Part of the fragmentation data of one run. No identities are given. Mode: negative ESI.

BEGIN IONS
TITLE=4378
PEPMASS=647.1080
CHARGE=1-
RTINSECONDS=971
59.0133 5
141.0171 15
237.0915 100
319.0948 8
END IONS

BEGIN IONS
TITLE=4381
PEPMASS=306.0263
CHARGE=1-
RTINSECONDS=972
59.0133 100
60.0166 31
141.0171 38
142.0203 38
237.0915 12
238.0952 12
END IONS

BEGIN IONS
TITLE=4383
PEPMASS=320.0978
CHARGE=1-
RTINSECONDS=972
79.9569 3
237.0916 25
238.0948 100
END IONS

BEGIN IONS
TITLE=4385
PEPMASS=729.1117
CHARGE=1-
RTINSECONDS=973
59.0133 6
141.0170 26
237.0915 100
319.0948 18
END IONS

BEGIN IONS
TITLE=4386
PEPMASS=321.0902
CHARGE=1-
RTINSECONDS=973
237.0916 11
238.0953 5
239.0868 100
END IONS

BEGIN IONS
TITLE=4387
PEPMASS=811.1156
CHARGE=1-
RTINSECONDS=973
59.0133 6
141.0170 33
237.0915 100
319.0947 27
END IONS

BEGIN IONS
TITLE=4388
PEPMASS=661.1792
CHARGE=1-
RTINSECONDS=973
237.0915 100
END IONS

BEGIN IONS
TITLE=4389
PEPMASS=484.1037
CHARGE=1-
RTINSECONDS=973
59.0133 3
237.0915 77
238.0947 100
END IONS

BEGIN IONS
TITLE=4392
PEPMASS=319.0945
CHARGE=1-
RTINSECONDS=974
237.0916 100
END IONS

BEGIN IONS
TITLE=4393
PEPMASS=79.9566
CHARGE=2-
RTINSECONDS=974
50.2155 5
51.3822 5
53.0479 6
53.4583 5
70.7847 5
79.9571 100
82.7397 5
93.2810 6
98.3769 5
END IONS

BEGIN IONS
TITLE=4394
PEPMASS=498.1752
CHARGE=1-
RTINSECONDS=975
79.9572 3
237.0916 100
238.0949 85
END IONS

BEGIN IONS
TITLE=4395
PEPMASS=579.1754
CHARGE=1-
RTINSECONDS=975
237.0916 100
END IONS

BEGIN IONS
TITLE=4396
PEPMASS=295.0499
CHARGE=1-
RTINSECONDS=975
237.0916 100
END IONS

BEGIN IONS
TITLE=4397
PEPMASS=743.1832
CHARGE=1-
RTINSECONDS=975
237.0915 100
497.1721 4
END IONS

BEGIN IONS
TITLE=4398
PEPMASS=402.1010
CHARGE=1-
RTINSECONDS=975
237.0916 51
238.0950 100
END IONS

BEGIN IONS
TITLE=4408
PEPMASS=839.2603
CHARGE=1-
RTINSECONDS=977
237.0914 100
497.1719 3
END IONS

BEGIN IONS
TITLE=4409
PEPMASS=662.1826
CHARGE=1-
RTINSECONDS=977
237.0916 100
238.0949 58
END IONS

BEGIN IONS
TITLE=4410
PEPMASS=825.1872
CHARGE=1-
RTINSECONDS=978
237.0915 100
319.0947 5
497.1721 5
END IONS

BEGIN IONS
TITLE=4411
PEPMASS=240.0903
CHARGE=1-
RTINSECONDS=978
79.9570 1
81.9529 12
81.9613 2
82.9607 1
108.9766 1
210.0797 1
240.0905 100
END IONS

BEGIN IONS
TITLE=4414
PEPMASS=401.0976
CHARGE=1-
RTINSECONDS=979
237.0916 100
END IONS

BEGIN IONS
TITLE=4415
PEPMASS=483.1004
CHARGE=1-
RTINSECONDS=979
237.0916 100
END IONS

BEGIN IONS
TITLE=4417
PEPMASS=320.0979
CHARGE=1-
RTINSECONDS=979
79.9568 3
237.0916 24
238.0951 100
END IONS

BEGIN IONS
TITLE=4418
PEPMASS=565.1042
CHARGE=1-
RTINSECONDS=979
59.0133 4
141.0170 7
237.0916 100
319.0948 5
END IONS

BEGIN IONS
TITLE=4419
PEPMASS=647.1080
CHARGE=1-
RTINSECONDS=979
59.0133 5
141.0171 14
237.0915 100
319.0948 8
END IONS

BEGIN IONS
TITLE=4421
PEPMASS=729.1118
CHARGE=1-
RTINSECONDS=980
59.0133 6
141.0170 25
237.0915 100
319.0947 18
END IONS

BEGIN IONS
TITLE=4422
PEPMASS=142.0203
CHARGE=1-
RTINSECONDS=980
59.0133 98
60.0167 100
END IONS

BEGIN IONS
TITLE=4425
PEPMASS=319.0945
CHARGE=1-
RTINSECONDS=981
237.0916 100
END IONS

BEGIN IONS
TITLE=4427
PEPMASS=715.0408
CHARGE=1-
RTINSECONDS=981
59.0133 14
141.0170 100
223.0201 6
END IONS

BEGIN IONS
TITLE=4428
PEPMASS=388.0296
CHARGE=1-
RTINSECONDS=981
59.0133 77
60.0166 19
141.0171 100
142.0203 64
END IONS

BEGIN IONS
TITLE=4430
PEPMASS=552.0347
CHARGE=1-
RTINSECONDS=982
59.0133 28
60.0166 4
141.0171 100
142.0203 40
END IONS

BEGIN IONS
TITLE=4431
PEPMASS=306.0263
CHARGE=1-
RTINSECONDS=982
59.0133 100
60.0166 33
141.0171 40
142.0204 37
END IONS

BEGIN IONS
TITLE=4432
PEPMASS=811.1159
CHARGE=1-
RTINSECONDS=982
59.0133 7
141.0170 35
237.0915 100
319.0948 27
END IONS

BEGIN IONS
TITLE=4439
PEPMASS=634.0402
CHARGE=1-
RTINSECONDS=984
59.0133 23
60.0166 3
141.0170 100
142.0203 33
223.0201 3
END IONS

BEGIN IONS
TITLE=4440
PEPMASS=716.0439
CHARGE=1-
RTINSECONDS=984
59.0133 17
141.0170 100
142.0203 28
223.0201 5
END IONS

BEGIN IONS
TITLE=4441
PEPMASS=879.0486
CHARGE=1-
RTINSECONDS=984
141.0170 100
223.0201 12
305.0232 4
END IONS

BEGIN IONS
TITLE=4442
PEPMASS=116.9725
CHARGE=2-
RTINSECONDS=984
59.0133 100
73.0291 11
91.6341 9
116.9726 15
END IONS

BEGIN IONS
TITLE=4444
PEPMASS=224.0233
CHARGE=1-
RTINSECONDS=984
59.0133 100
60.0167 51
141.0170 14
142.0204 24
END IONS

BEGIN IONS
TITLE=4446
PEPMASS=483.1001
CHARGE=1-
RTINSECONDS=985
59.0133 6
141.0170 5
237.0915 100
END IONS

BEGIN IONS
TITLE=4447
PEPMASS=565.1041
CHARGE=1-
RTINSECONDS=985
59.0133 6
141.0170 12
237.0915 100
319.0949 5
END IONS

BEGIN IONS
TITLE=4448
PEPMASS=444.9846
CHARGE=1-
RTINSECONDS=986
59.0133 7
116.9725 100
141.0170 14
END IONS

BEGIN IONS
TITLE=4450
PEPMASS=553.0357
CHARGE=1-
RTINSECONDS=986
59.0133 28
61.0175 4
141.0170 100
142.0203 19
143.0212 30
END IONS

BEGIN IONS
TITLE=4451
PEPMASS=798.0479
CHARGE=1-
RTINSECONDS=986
59.0133 14
141.0170 100
142.0203 25
223.0201 8
224.0235 3
END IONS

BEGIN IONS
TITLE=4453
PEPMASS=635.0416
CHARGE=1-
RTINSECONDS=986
59.0133 23
141.0170 100
142.0203 19
143.0211 24
223.0201 3
END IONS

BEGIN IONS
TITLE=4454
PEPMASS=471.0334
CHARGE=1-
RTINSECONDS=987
59.0133 53
60.0166 5
61.0175 8
141.0170 100
142.0203 20
143.0212 42
END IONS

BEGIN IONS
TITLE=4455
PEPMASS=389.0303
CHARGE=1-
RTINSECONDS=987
59.0133 84
60.0166 9
61.0176 18
141.0171 100
142.0204 20
143.0212 56
END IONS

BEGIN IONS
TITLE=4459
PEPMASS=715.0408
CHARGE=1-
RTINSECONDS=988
59.0133 14
141.0170 100
223.0201 6
END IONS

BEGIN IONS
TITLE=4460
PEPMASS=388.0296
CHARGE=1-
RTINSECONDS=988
59.0133 79
60.0167 20
141.0171 100
142.0204 67
END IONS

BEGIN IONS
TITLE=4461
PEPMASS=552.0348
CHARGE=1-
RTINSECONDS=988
59.0133 26
60.0166 4
141.0170 100
142.0203 38
END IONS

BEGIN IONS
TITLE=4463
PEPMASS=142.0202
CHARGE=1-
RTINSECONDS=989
59.0133 100
60.0167 100
END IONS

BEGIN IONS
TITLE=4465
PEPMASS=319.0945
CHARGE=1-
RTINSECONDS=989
237.0916 100
END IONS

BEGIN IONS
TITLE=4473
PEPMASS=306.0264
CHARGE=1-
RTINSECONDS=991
59.0133 100
60.0166 34
141.0170 41
142.0203 40
END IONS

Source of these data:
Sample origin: Mus musculus
Acquired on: Thermo Exactive Plus Orbitrap
This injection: treatment: medium control (no LPS, complete medium); time: 9 h; method: HILIC, negative mode; material: bone marrow-derived macrophages; genotype: wild type; chromatography: HILIC; XBridge BEH Amide (150 x 2.1mm, 2.5um)
Title: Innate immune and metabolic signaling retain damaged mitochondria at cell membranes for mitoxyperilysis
